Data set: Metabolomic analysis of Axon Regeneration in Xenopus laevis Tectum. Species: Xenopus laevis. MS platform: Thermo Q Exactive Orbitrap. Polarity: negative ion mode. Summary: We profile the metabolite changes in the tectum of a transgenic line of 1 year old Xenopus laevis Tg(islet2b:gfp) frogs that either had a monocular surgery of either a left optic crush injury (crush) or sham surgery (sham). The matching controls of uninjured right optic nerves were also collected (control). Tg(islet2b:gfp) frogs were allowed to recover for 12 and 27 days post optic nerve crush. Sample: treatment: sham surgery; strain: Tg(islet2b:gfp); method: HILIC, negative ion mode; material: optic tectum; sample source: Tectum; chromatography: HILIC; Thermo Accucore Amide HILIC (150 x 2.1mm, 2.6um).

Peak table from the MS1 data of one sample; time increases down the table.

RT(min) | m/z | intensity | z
14.13 | 222.0802 | 5.5e3 | -
14.13 | 135.8938 | 5.3e3 | -
14.13 | 163.8385 | 4.9e3 | -
14.13 | 170.9436 | 4.8e3 | -
14.13 | 240.0048 | 4.6e3 | -
14.13 | 155.8734 | 4.6e3 | -
14.13 | 153.8678 | 4.5e3 | -
14.13 | 184.0191 | 4.5e3 | -
14.13 | 211.9731 | 4.4e3 | -
14.13 | 156.0559 | 4.3e3 | -
14.13 | 213.9702 | 4.0e3 | -
14.13 | 171.8311 | 3.7e3 | -
14.13 | 264.9347 | 3.4e3 | -
14.13 | 298.0967 | 3.2e3 | -
14.13 | 231.9317 | 3.1e3 | -
14.13 | 158.9383 | 3.0e3 | -
14.13 | 328.0553 | 2.9e3 | -
14.13 | 214.0485 | 2.6e3 | -
14.13 | 126.9041 | 2.4e3 | -
14.13 | 398.9515 | 2.0e3 | -
14.13 | 137.8909 | 1.9e3 | -
14.13 | 119.9970 | 1.6e3 | -
14.13 | 158.8459 | 1.6e3 | -
14.13 | 789.5665 | 1.5e3 | -
14.14 | 92.0058 | 3.0e4 | -
14.14 | 92.9268 | 1.7e4 | -
14.14 | 93.0067 | 1.0e4 | -
14.14 | 94.9239 | 9.6e3 | -
14.14 | 169.8733 | 1.3e3 | -
14.14 | 252.1090 | 1.3e3 | -
14.20 | 94.9894 | 7.3e3 | -
14.20 | 240.0645 | 2.4e3 | -
14.20 | 789.5860 | 1.4e3 | -
14.20 | 256.9195 | 1.3e3 | -
14.20 | 87.7316 | 1.3e3 | -
14.20 | 171.8599 | 1.1e3 | -
14.21 | 789.5466 | 2.1e3 | -
14.23 | 119.0340 | 1.9e4 | -
14.23 | 421.2273 | 1.8e4 | -
14.23 | 140.9119 | 1.2e4 | -
14.23 | 182.0221 | 1.1e4 | -
14.23 | 135.9701 | 8.4e3 | -
14.23 | 164.8362 | 5.8e3 | -
14.23 | 125.8993 | 4.9e3 | -
14.23 | 197.8132 | 4.7e3 | -
14.23 | 316.9482 | 4.1e3 | -
14.23 | 138.8592 | 3.7e3 | -
14.30 | 91.0020 | 2.4e4 | -
14.30 | 94.9894 | 1.5e4 | -
14.30 | 102.9557 | 1.2e4 | -
14.34 | 158.9903 | 1.3e4 | -
14.34 | 93.0067 | 1.2e4 | -
14.35 | 188.8970 | 1.9e4 | -
14.35 | 221.8523 | 1.8e4 | -
14.35 | 92.9268 | 1.8e4 | -
14.35 | 144.9226 | 1.2e4 | -
14.35 | 116.0029 | 1.0e4 | -
14.35 | 167.8359 | 6.9e3 | -
14.35 | 97.9639 | 1.8e3 | -
14.41 | 789.5160 | 1.9e3 | -
14.41 | 119.9970 | 1.6e3 | -
14.41 | 993.6205 | 1.2e3 | -
14.42 | 381.1606 | 2.7e4 | -
14.42 | 128.9586 | 2.7e4 | -
14.42 | 198.8080 | 2.4e4 | -
14.42 | 140.9119 | 2.2e4 | -
14.42 | 182.0220 | 1.8e4 | -
14.42 | 190.8941 | 1.7e4 | -
14.42 | 186.1031 | 1.4e4 | -
14.42 | 164.8386 | 1.1e4 | -
14.42 | 214.1347 | 1.0e4 | -
14.42 | 223.8493 | 9.9e3 | -
14.42 | 117.9999 | 8.8e3 | -
14.42 | 108.9008 | 8.3e3 | -
14.42 | 219.0967 | 8.2e3 | -
14.42 | 146.9651 | 7.6e3 | -
14.42 | 164.8353 | 7.5e3 | -
14.42 | 199.0351 | 7.5e3 | -
14.42 | 135.8938 | 7.5e3 | -
14.42 | 211.9732 | 7.0e3 | -
14.42 | 162.9021 | 5.3e3 | -
14.42 | 72.9419 | 5.3e3 | -
14.42 | 70.9448 | 5.2e3 | -
14.42 | 88.0028 | 4.3e3 | -
14.42 | 150.9407 | 4.0e3 | -
14.42 | 202.8021 | 3.4e3 | -
14.42 | 192.0509 | 2.6e3 | -
14.42 | 196.0378 | 2.5e3 | -
14.42 | 87.7242 | 2.0e3 | -
14.42 | 332.9223 | 2.0e3 | -
14.42 | 169.8733 | 1.8e3 | -
14.42 | 209.0413 | 1.7e3 | -
14.42 | 126.9794 | 1.7e3 | -
14.42 | 300.0940 | 1.3e3 | -
14.46 | 92.9268 | 1.8e4 | -
14.46 | 91.0019 | 1.7e4 | -
14.46 | 93.0067 | 1.5e4 | -
14.46 | 94.9239 | 1.2e4 | -
14.46 | 254.9973 | 4.5e3 | -
14.46 | 213.9701 | 4.3e3 | -
14.46 | 163.9879 | 3.9e3 | -
14.46 | 130.9556 | 3.7e3 | -
14.46 | 145.9489 | 3.4e3 | -
14.46 | 96.9209 | 2.3e3 | -
14.46 | 391.1895 | 1.9e3 | -
14.46 | 160.8384 | 1.7e3 | -
14.46 | 228.0643 | 1.6e3 | -
14.46 | 239.7604 | 1.5e3 | -
14.49 | 219.8551 | 3.4e4 | -
14.49 | 207.8364 | 3.3e4 | -
14.49 | 162.8382 | 3.2e4 | -
14.49 | 221.8522 | 3.0e4 | -
14.49 | 128.9586 | 3.0e4 | -
14.49 | 198.8080 | 2.9e4 | -
14.49 | 180.9725 | 2.8e4 | -
14.49 | 196.8110 | 2.5e4 | -
14.49 | 421.2272 | 2.4e4 | -
14.49 | 136.8908 | 2.3e4 | -
14.49 | 190.8941 | 2.2e4 | -
14.49 | 119.9459 | 1.8e4 | -
14.49 | 127.0003 | 1.6e4 | -
14.49 | 200.1189 | 1.4e4 | -
14.49 | 248.9606 | 1.4e4 | -
14.49 | 129.9748 | 1.4e4 | -
14.49 | 136.8610 | 1.3e4 | -
14.49 | 164.8387 | 1.2e4 | -
14.49 | 197.8027 | 9.6e3 | -
14.49 | 115.9196 | 9.3e3 | -
14.49 | 278.0733 | 8.5e3 | -
14.49 | 155.8733 | 8.0e3 | -
14.49 | 206.0125 | 7.5e3 | -
14.49 | 164.8351 | 7.5e3 | -
14.49 | 325.1847 | 7.4e3 | -
14.49 | 138.8592 | 6.9e3 | -
14.49 | 194.9882 | 6.6e3 | -
14.49 | 197.8026 | 6.1e3 | -
14.49 | 256.9943 | 5.9e3 | -
14.49 | 177.8442 | 5.9e3 | -
14.49 | 258.8192 | 5.9e3 | -
14.49 | 238.9317 | 5.9e3 | -
14.49 | 166.8342 | 5.7e3 | -
14.49 | 311.1691 | 5.6e3 | -
14.49 | 264.9347 | 5.6e3 | -
14.49 | 179.8415 | 5.5e3 | -
14.49 | 184.0191 | 5.2e3 | -
14.49 | 253.8270 | 4.9e3 | -
14.49 | 156.0558 | 4.9e3 | -
14.49 | 256.8220 | 4.7e3 | -
14.49 | 115.0026 | 4.7e3 | -
14.49 | 231.9316 | 4.6e3 | -
14.49 | 284.0811 | 4.4e3 | -
14.49 | 316.9483 | 4.3e3 | -
14.49 | 166.8352 | 4.1e3 | -
14.49 | 145.9227 | 4.1e3 | -
14.49 | 270.0654 | 3.5e3 | -
14.49 | 238.0930 | 3.3e3 | -
14.49 | 181.8368 | 3.2e3 | -
14.49 | 232.1091 | 2.7e3 | -
14.49 | 192.0195 | 2.6e3 | -
14.49 | 298.9433 | 2.6e3 | -
14.49 | 287.9947 | 2.4e3 | -
14.49 | 189.8610 | 2.2e3 | -
14.49 | 197.9629 | 2.2e3 | -
14.49 | 258.9914 | 2.1e3 | -
14.49 | 158.8460 | 2.1e3 | -
14.49 | 187.1065 | 2.0e3 | -
14.49 | 306.9196 | 2.0e3 | -
14.49 | 203.8441 | 2.0e3 | -
14.49 | 118.0036 | 1.9e3 | -
14.49 | 423.2074 | 1.9e3 | -
14.49 | 260.1407 | 1.7e3 | -
14.49 | 168.8314 | 1.7e3 | -
14.49 | 206.8682 | 1.7e3 | -
14.49 | 263.1153 | 1.7e3 | -
14.49 | 294.9825 | 1.6e3 | -
14.49 | 135.9200 | 1.4e3 | -
14.49 | 157.8707 | 1.4e3 | -
14.49 | 194.9055 | 1.4e3 | -
14.49 | 233.9182 | 1.3e3 | -
14.49 | 469.7130 | 1.3e3 | -
14.55 | 160.8412 | 2.9e4 | -
14.55 | 92.0058 | 2.4e4 | -
14.55 | 92.9268 | 1.4e4 | -
14.55 | 94.9894 | 1.4e4 | -
14.55 | 107.9927 | 1.3e4 | -
14.55 | 93.0067 | 1.1e4 | -
14.55 | 94.9239 | 8.6e3 | -
14.55 | 110.8979 | 5.2e3 | -
14.55 | 172.0911 | 4.3e3 | -
14.55 | 199.7993 | 3.0e3 | -
14.55 | 307.9904 | 2.9e3 | -
14.55 | 146.0314 | 2.8e3 | -
14.55 | 214.0485 | 2.8e3 | -
14.55 | 194.1030 | 2.1e3 | -
14.55 | 221.8004 | 2.1e3 | -
14.55 | 215.0326 | 2.0e3 | -
14.55 | 384.1609 | 2.0e3 | -
14.55 | 208.9342 | 1.4e3 | -
14.58 | 243.7553 | 1.1e3 | -
14.58 | 168.9886 | 1.1e3 | -
14.60 | 102.9557 | 8.1e3 | -
14.62 | 421.2272 | 1.7e4 | -
14.62 | 160.8412 | 1.7e4 | -
14.62 | 119.0339 | 1.5e4 | -
14.62 | 127.0003 | 1.0e4 | -
14.62 | 137.0083 | 6.3e3 | -
14.62 | 157.8714 | 3.0e3 | -
14.62 | 201.1223 | 1.3e3 | -
14.63 | 162.8383 | 1.5e4 | -
14.63 | 140.9119 | 1.4e4 | -
14.63 | 248.9607 | 1.1e4 | -
14.63 | 115.9196 | 9.7e3 | -
14.63 | 195.8158 | 3.0e3 | -
14.63 | 172.0833 | 2.6e3 | -
14.69 | 194.9055 | 1.1e3 | -
14.70 | 135.9701 | 1.1e4 | -
14.70 | 102.9557 | 6.5e3 | -
14.70 | 173.0845 | 6.4e3 | -
14.70 | 137.0082 | 5.2e3 | -
14.70 | 329.1530 | 2.0e3 | -
14.70 | 87.7269 | 1.6e3 | -
14.72 | 221.8523 | 2.4e4 | -
14.72 | 421.2273 | 2.1e4 | -
14.72 | 164.8355 | 6.3e3 | -
14.72 | 150.9407 | 4.1e3 | -
14.72 | 142.9740 | 1.8e3 | -
14.72 | 162.9118 | 1.5e3 | -
14.72 | 148.9518 | 1.5e3 | -
14.72 | 223.7982 | 1.1e3 | -
14.76 | 92.9268 | 1.4e4 | -
14.76 | 94.9894 | 1.0e4 | -
14.76 | 96.9864 | 3.0e3 | -
14.81 | 260.1407 | 1.3e3 | -
14.83 | 162.8382 | 3.0e4 | -
14.83 | 116.9275 | 2.5e4 | -
14.83 | 160.8412 | 2.4e4 | -
14.83 | 127.0003 | 1.3e4 | -
14.83 | 135.8938 | 9.9e3 | -
14.83 | 164.8364 | 6.8e3 | -
14.83 | 197.8025 | 6.5e3 | -
14.83 | 132.8659 | 5.5e3 | -
14.83 | 172.0831 | 4.0e3 | -
14.83 | 259.9633 | 3.3e3 | -
14.83 | 156.8859 | 3.1e3 | -
14.83 | 287.9947 | 2.7e3 | -
14.83 | 226.0487 | 2.2e3 | -
14.83 | 157.8712 | 2.2e3 | -
14.83 | 176.0422 | 1.8e3 | -
14.83 | 145.0498 | 1.5e3 | -
14.83 | 398.9516 | 1.3e3 | -
14.88 | 136.8908 | 3.2e4 | -
14.88 | 259.8165 | 3.2e4 | -
14.88 | 123.9011 | 2.7e4 | -
14.88 | 140.9118 | 2.1e4 | -
14.88 | 166.9149 | 1.9e4 | -
14.88 | 186.1032 | 1.8e4 | -
14.88 | 167.8360 | 1.5e4 | -
14.88 | 161.8415 | 1.4e4 | -
14.88 | 125.8993 | 1.4e4 | 1
14.88 | 209.8335 | 1.4e4 | -
14.88 | 136.8610 | 1.4e4 | -
14.88 | 223.8493 | 1.1e4 | -
14.88 | 248.9607 | 1.1e4 | -
14.88 | 129.9748 | 1.1e4 | -
14.88 | 250.1118 | 1.0e4 | -
14.88 | 173.0845 | 9.1e3 | -
14.88 | 211.9731 | 8.5e3 | -
14.88 | 125.8981 | 8.5e3 | -
14.88 | 153.8678 | 8.4e3 | -
14.88 | 155.8734 | 7.8e3 | -
14.88 | 213.9702 | 6.6e3 | -
14.88 | 166.8341 | 6.2e3 | -
14.88 | 240.0048 | 6.2e3 | -
14.88 | 253.8271 | 6.1e3 | -
14.88 | 199.0351 | 5.8e3 | -
14.88 | 282.0674 | 5.7e3 | -
14.88 | 163.8385 | 5.6e3 | -
14.88 | 179.8414 | 5.4e3 | -
14.88 | 169.8628 | 5.3e3 | -
14.88 | 256.8221 | 5.0e3 | -
14.88 | 181.8368 | 4.6e3 | -
14.88 | 199.7991 | 4.6e3 | -
14.88 | 231.9316 | 4.5e3 | -
14.88 | 121.9430 | 4.5e3 | -
14.88 | 157.8717 | 4.4e3 | -
14.88 | 214.0485 | 4.1e3 | -
14.88 | 242.0019 | 3.8e3 | -
14.88 | 245.9474 | 3.8e3 | -
14.88 | 152.8829 | 3.7e3 | -
14.88 | 261.8135 | 3.7e3 | -
14.88 | 240.0645 | 3.6e3 | -
14.88 | 179.8397 | 3.3e3 | -
14.88 | 232.0044 | 2.7e3 | -
14.88 | 161.8491 | 2.6e3 | -
14.88 | 158.8459 | 2.5e3 | -
14.88 | 160.9348 | 2.4e3 | -
14.88 | 423.2077 | 2.3e3 | -
14.88 | 157.8621 | 2.2e3 | -
14.88 | 99.9246 | 1.9e3 | -
14.88 | 142.9281 | 1.8e3 | -
14.88 | 257.0468 | 1.7e3 | -
14.88 | 183.9197 | 1.6e3 | -
14.88 | 261.0996 | 1.5e3 | -
14.88 | 117.0185 | 1.3e3 | -
14.88 | 423.2231 | 1.3e3 | -
14.90 | 219.8551 | 3.2e4 | -
14.90 | 221.8522 | 3.0e4 | -
14.90 | 148.0065 | 2.8e4 | -
14.90 | 381.1606 | 2.5e4 | 1
14.90 | 119.0339 | 2.5e4 | -
14.90 | 135.9701 | 2.1e4 | -
14.90 | 190.8941 | 1.9e4 | -
14.90 | 214.1347 | 1.6e4 | -
14.90 | 162.8417 | 1.5e4 | 1
14.90 | 119.9459 | 1.5e4 | -
14.90 | 200.1189 | 1.4e4 | -
14.90 | 159.8444 | 1.3e4 | -
14.90 | 115.9196 | 1.2e4 | -
14.90 | 168.9119 | 1.1e4 | -
14.90 | 203.7987 | 1.1e4 | -
14.90 | 280.0703 | 1.1e4 | -
14.90 | 118.9297 | 9.1e3 | -
14.90 | 108.9009 | 7.1e3 | -
14.90 | 230.0072 | 6.2e3 | -
14.90 | 138.8592 | 5.7e3 | -
14.90 | 162.9021 | 5.6e3 | -
14.90 | 171.8314 | 5.3e3 | -
14.90 | 158.9384 | 5.3e3 | -
14.90 | 115.0026 | 4.1e3 | -
14.90 | 179.8917 | 4.0e3 | -
14.90 | 137.8909 | 3.4e3 | -
14.90 | 209.0614 | 3.3e3 | -
14.91 | 116.0029 | 1.9e4 | -
14.91 | 93.0067 | 1.7e4 | -
14.91 | 94.9893 | 1.6e4 | -
14.91 | 102.9557 | 1.4e4 | -
14.91 | 96.9864 | 5.9e3 | -
14.91 | 130.9556 | 3.8e3 | -
14.91 | 122.0085 | 1.8e3 | -
14.91 | 126.9794 | 1.6e3 | -
14.98 | 188.8970 | 2.2e4 | -
